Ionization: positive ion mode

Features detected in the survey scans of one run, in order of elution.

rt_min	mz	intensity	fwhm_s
12.06	468.389	2.5e1	5
12.06	533.365	1.7e1	3
12.06	101.010	8.1e0	6
12.07	371.274	1.9e1	7
12.07	402.296	1.7e1	4
12.07	394.337	1.4e1	4
12.08	186.965	4.1e1	8
12.08	153.954	7.7e0	3
12.10	484.383	4.3e1	8
12.10	117.960	1.5e1	4
12.11	415.315	1.8e1	3
12.11	101.508	1.0e1	10
12.11	185.990	9.1e0	8
12.12	165.988	2.1e1	7
12.12	441.360	1.9e1	8
12.13	349.290	2.6e1	6
12.13	111.978	1.1e1	6
12.13	110.018	4.8e1	81
12.13	274.864	8.1e0	7
12.14	128.954	2.9e1	7
12.14	100.010	1.3e1	10
12.14	322.292	1.2e1	6
12.16	158.005	1.2e1	11
12.16	142.959	9.1e0	5
12.17	137.964	1.3e1	11
12.18	455.299	1.6e1	7
12.18	523.350	1.5e1	6
12.19	142.993	1.4e1	3
12.19	140.997	3.4e1	9
12.19	115.968	3.1e1	5
12.19	128.951	2.2e1	13
12.20	498.368	1.9e1	4
12.21	522.357	5.7e1	11
12.22	144.983	1.2e1	7
12.23	424.371	1.6e1	4
12.24	130.969	2.3e1	10
12.24	185.988	9.1e0	4
12.24	241.883	3.1e1	12
12.24	415.305	1.8e1	7
12.24	102.090	9.8e0	4
12.25	245.876	9.1e0	4
12.25	110.519	8.8e0	5
12.26	101.506	1.3e1	3
12.27	156.990	1.4e1	4
12.28	165.989	1.8e1	5
12.29	139.992	5.6e1	6
12.30	243.888	1.8e1	7
12.30	284.904	8.1e0	4
12.30	140.955	1.4e1	4
12.31	115.963	3.3e1	10
12.31	165.980	1.2e1	6
12.32	114.016	8.1e0	5
12.33	579.291	1.5e1	5
12.34	184.986	4.4e1	19
12.34	100.014	1.8e1	5
12.34	394.345	8.3e0	4
12.35	241.881	2.7e1	5
12.35	145.959	2.1e1	4
12.35	243.882	2.0e1	5
12.35	111.982	1.3e1	5
12.36	182.971	4.1e1	13
12.36	112.517	2.8e1	25
12.39	154.999	1.7e1	4
12.41	100.009	1.8e1	7
12.42	130.965	2.0e1	7
12.42	480.312	1.5e1	3
12.42	140.954	1.1e1	6
12.43	128.955	2.2e1	3
12.44	178.988	9.1e0	4
12.44	274.856	9.1e0	5
12.45	223.995	1.4e1	4
12.46	110.521	1.0e1	7
12.46	243.883	2.5e1	8
12.46	102.506	7.1e0	4
12.46	185.986	7.1e0	5
12.47	149.022	1.0e1	5
12.47	108.967	7.1e0	4
12.48	128.952	2.1e1	8
12.48	223.983	1.3e1	6
12.48	114.966	7.2e0	3
12.49	158.961	5.3e1	3
12.49	159.971	1.0e1	5
12.49	156.988	1.0e1	3
12.49	124.960	8.4e0	5
12.49	195.997	7.1e0	4
12.50	523.351	2.7e1	7
12.50	371.282	1.2e1	2
12.50	468.392	9.1e0	5
12.51	140.995	2.9e1	8
12.52	117.962	1.4e1	4
12.55	165.986	2.1e1	7
12.55	112.965	1.7e1	6
12.55	100.014	1.6e1	8
12.56	130.969	1.7e1	5
12.56	178.991	1.0e1	5
12.57	241.889	2.6e1	9
12.57	128.948	1.9e1	3
12.57	145.959	1.6e1	6
12.57	158.002	1.1e1	3
12.57	335.260	1.7e1	9
12.58	512.415	1.7e1	6
12.58	102.091	1.0e1	3
12.58	114.017	8.1e0	13
12.58	101.008	7.1e0	9
12.59	186.964	3.6e1	4
12.59	108.966	7.1e0	6
12.60	115.966	3.3e1	28
12.60	473.347	1.7e1	5
12.60	169.978	9.1e0	5
12.61	161.976	8.1e0	3
12.62	112.959	1.1e1	8
12.63	100.011	2.0e1	16
12.63	143.000	1.0e1	4
12.65	159.968	9.8e0	7
12.65	213.895	8.8e0	4
12.65	102.092	8.1e0	3
12.67	100.961	8.1e0	10
12.68	130.965	1.4e1	5
12.68	153.990	8.5e0	4
12.68	151.978	7.1e0	8
12.69	468.393	2.5e1	9
12.69	156.987	1.4e1	4
12.69	517.367	1.0e1	4
12.70	140.997	2.6e1	5
12.71	141.958	5.1e1	5
12.71	429.314	2.3e1	4
12.71	111.979	1.2e1	4
12.71	169.977	7.4e0	4
12.72	182.970	3.5e1	9
12.73	143.961	4.9e1	12
12.73	165.990	1.9e1	13
12.74	429.322	2.7e1	4
12.74	101.506	1.0e1	3
12.75	101.073	1.3e1	5
12.75	102.088	8.1e0	4
12.76	138.978	1.3e1	5
12.77	125.967	1.4e1	8
12.78	223.992	2.0e1	13
12.78	452.392	9.8e0	3
12.79	184.988	4.9e1	16
12.79	112.518	3.0e1	30
12.79	243.884	2.6e1	4
12.79	112.961	1.2e1	4
12.79	144.988	8.1e0	8
12.80	468.402	1.5e1	5
12.80	114.021	8.1e0	2
12.81	117.956	1.7e1	6
12.82	143.959	4.4e1	8
12.82	113.966	3.7e1	4
12.82	223.988	1.7e1	9
12.82	363.309	1.5e1	5
12.82	138.973	1.3e1	6
12.83	245.883	1.6e1	7
12.83	153.985	1.1e1	9
12.84	115.967	3.8e1	7
12.84	153.956	9.1e0	6
12.84	182.191	8.1e0	6
12.84	337.280	5.0e1	7
12.84	137.966	1.3e1	8
12.84	101.010	1.0e1	9
12.85	429.319	2.7e1	6
12.85	313.911	1.6e1	6
12.85	509.283	1.3e1	5
12.86	156.996	1.5e1	5
12.86	468.377	1.3e1	4
12.87	158.963	3.9e1	13
12.87	245.879	1.2e1	4
12.87	130.970	1.2e1	10
12.87	242.880	1.1e1	3
12.87	155.001	1.1e1	5
12.87	101.505	9.7e0	4
12.88	114.014	7.4e0	6
12.90	112.516	2.7e1	9
12.90	243.890	2.7e1	5
12.90	113.964	3.5e1	4
12.90	363.306	2.3e1	7
12.91	141.990	2.3e1	5
12.92	101.509	1.4e1	6
12.92	338.274	1.4e1	4
12.92	156.991	1.1e1	4
12.93	313.907	8.9e0	3
12.94	140.994	3.2e1	10
12.94	110.519	9.1e0	4
12.94	102.088	8.1e0	5
12.95	114.017	9.1e0	5
12.95	408.375	1.8e1	3
12.96	364.347	1.2e1	5
12.96	438.385	8.1e0	5
12.97	509.292	1.7e1	8
12.97	124.956	9.1e0	9
12.97	873.526	9.1e0	5
12.98	165.986	1.9e1	9
12.98	101.073	1.6e1	10
12.98	117.962	1.3e1	5
12.98	711.486	1.2e1	6
12.99	113.967	3.9e1	10
13.00	394.354	8.1e0	8
13.00	178.993	8.1e0	6
13.01	156.993	1.0e1	4
13.02	223.991	1.7e1	4
13.02	335.259	1.4e1	5
13.02	156.985	1.2e1	6
13.03	154.993	1.7e1	4
13.04	141.959	5.3e1	7
13.04	145.955	2.6e1	19
13.06	101.067	1.2e1	4
13.06	114.011	9.3e0	4
13.06	117.963	1.6e1	20
13.08	143.957	4.8e1	5
13.08	110.521	7.1e0	6
13.09	112.519	2.9e1	4
13.10	140.993	3.4e1	3
13.10	223.991	2.3e1	4
13.11	337.275	5.0e1	19
13.11	113.963	3.5e1	20
13.11	142.992	1.8e1	5
13.11	146.977	7.1e0	5
13.12	465.231	9.1e0	4
13.12	165.988	2.2e1	12
13.13	112.517	3.1e1	3
13.15	353.276	9.1e0	6
13.18	112.971	7.8e0	6
13.19	128.951	1.7e1	11
13.19	491.168	9.1e0	4
13.20	113.967	2.9e1	9
13.20	245.878	1.8e1	10
13.20	101.507	1.3e1	3
13.21	125.967	1.4e1	11
13.21	158.001	1.2e1	7
13.21	114.014	8.1e0	3
13.23	145.958	2.7e1	2
13.23	417.240	1.4e1	8
13.23	223.989	2.0e1	5
13.23	101.073	1.5e1	9
13.23	101.961	9.1e0	4
13.24	138.980	1.6e1	4
13.25	182.963	3.9e1	3
13.25	113.016	3.7e1	15
13.25	241.884	3.1e1	4
13.27	124.961	9.1e0	5
13.28	140.960	1.3e1	4
13.28	158.960	2.9e1	5
13.28	145.954	2.6e1	5
13.28	526.441	1.3e1	2
13.29	243.886	3.5e1	13
13.29	182.972	3.4e1	3
13.29	138.977	1.1e1	4
13.31	286.909	8.1e0	3
13.31	111.977	7.3e0	3
13.32	178.993	8.1e0	5
13.34	184.986	5.4e1	12
13.34	140.995	3.7e1	8
13.34	165.992	1.7e1	3
13.34	201.003	8.1e0	9
13.35	137.963	1.1e1	3
13.36	100.012	2.0e1	33
13.36	117.957	1.4e1	4
13.37	142.993	1.8e1	5
13.37	101.073	1.5e1	4
13.37	102.091	1.2e1	5
13.37	353.280	9.8e0	5
13.38	101.508	1.3e1	8
13.38	114.013	7.4e0	4
13.39	482.413	1.4e1	2
13.41	125.969	1.3e1	5
13.43	186.984	2.7e1	3
13.44	101.965	1.0e1	6
13.45	140.993	4.0e1	14
13.45	102.092	7.1e0	3
13.45	385.287	7.1e0	7
13.46	101.012	1.2e1	10
13.46	473.310	7.7e0	5
13.47	312.260	2.9e1	4
13.47	113.966	2.9e1	10
13.48	144.973	1.1e1	3
13.49	447.250	3.2e1	3
13.49	540.195	1.1e1	6
13.50	505.250	2.4e1	4
13.50	443.333	1.5e1	11
13.50	114.017	9.1e0	7
13.50	241.882	3.1e1	3
13.50	223.988	2.6e1	12
13.50	117.961	1.7e1	6
13.50	399.309	9.1e0	6
13.50	537.190	9.1e0	5
13.50	108.964	7.1e0	13
13.51	465.256	4.7e1	4
13.51	100.010	1.9e1	21
13.52	115.965	3.4e1	26
13.53	243.883	4.1e1	7
13.54	312.267	3.0e1	6
13.54	284.915	1.8e1	5
13.54	117.966	9.1e0	4
13.55	137.965	1.6e1	6
13.55	639.137	1.1e1	5
13.56	465.265	5.1e1	8
13.56	790.594	9.1e0	6
13.56	130.962	7.1e0	4
13.56	539.195	3.0e1	5
13.56	337.279	2.7e1	7
13.56	142.985	1.7e1	3
13.56	101.008	1.5e1	8
13.57	243.887	4.6e1	7
13.57	113.968	2.1e1	3
13.58	447.253	4.1e1	9
13.58	304.979	8.1e0	5
13.60	483.277	2.0e1	7
13.60	153.955	7.1e0	5
13.61	113.013	2.7e1	4
13.61	101.071	1.9e1	7
13.61	128.954	1.5e1	10
13.61	140.997	3.9e1	8
13.61	138.973	1.3e1	4
13.61	271.096	1.1e1	7
13.62	145.955	2.5e1	7
13.63	113.962	2.7e1	8
13.64	144.985	1.3e1	6
13.64	506.262	1.0e1	3
13.65	186.978	3.4e1	4
13.65	536.203	1.0e1	4
13.67	141.986	4.1e1	7
13.67	466.268	1.5e1	4
13.67	137.962	9.1e0	5
13.67	153.961	7.6e0	5
13.68	241.885	3.1e1	6
13.68	101.011	1.1e1	3
13.68	484.392	9.1e0	2
13.69	141.956	3.3e1	9
13.69	128.950	1.1e1	5
13.69	101.966	8.1e0	6
13.71	312.261	2.5e1	11
13.71	337.282	2.4e1	4
13.71	399.309	1.5e1	4
13.71	138.983	1.3e1	5
13.71	641.124	7.1e0	5
13.72	114.015	1.2e1	14
13.72	101.008	1.2e1	2
13.72	186.974	3.4e1	5
13.72	117.961	1.7e1	9
13.72	109.522	8.0e0	8
13.73	271.089	1.6e1	3
13.73	286.903	1.4e1	6
13.73	244.890	1.1e1	5
13.73	482.395	9.1e0	4
13.75	539.195	2.9e1	8
13.76	144.981	1.6e1	4
13.76	102.129	7.1e0	8
13.77	243.889	4.6e1	7
13.77	245.884	2.5e1	11
13.77	337.276	2.1e1	4
13.77	483.275	1.8e1	4
13.77	313.910	1.4e1	4
13.77	156.988	1.1e1	3
13.78	165.990	1.9e1	2
13.78	111.978	1.0e1	6
13.78	142.992	2.7e1	7
13.79	113.967	2.5e1	10
13.79	290.610	2.2e1	5
13.79	256.913	1.4e1	5
13.79	466.269	1.2e1	4
13.80	539.187	3.8e1	7
13.80	399.306	1.6e1	8
13.80	570.464	1.5e1	4
13.81	465.259	4.9e1	6
13.81	790.590	2.0e1	5
13.81	110.519	7.1e0	10
13.82	186.979	3.8e1	5
13.83	313.907	1.3e1	4
13.83	385.294	1.2e1	3
13.83	101.073	2.8e1	11
13.84	223.985	2.6e1	7
13.84	165.985	2.1e1	6
13.84	483.270	1.8e1	4
13.84	537.188	1.5e1	5
13.84	154.971	1.4e1	3
13.84	422.372	1.1e1	4
13.84	401.279	7.1e0	3
13.85	243.884	4.6e1	12
13.85	256.910	1.5e1	2
13.85	138.973	1.4e1	3
13.85	102.089	9.1e0	4
13.86	101.507	1.8e1	7
13.86	100.958	1.2e1	5
13.87	142.990	2.0e1	5
13.87	429.321	1.2e1	4
13.88	112.520	3.1e1	4
13.88	110.519	7.1e0	10
13.89	113.015	4.2e1	15
13.89	158.962	2.1e1	7
13.89	466.426	8.1e0	4
13.89	125.973	8.1e0	2
13.89	594.588	8.6e0	4
13.90	473.347	8.4e0	3
13.93	746.558	1.5e1	5
13.93	185.990	9.0e0	6
13.94	115.967	3.6e1	21
13.94	110.019	2.7e1	22
13.95	182.969	4.0e1	7
13.95	145.957	3.6e1	5
13.95	614.487	2.0e1	3
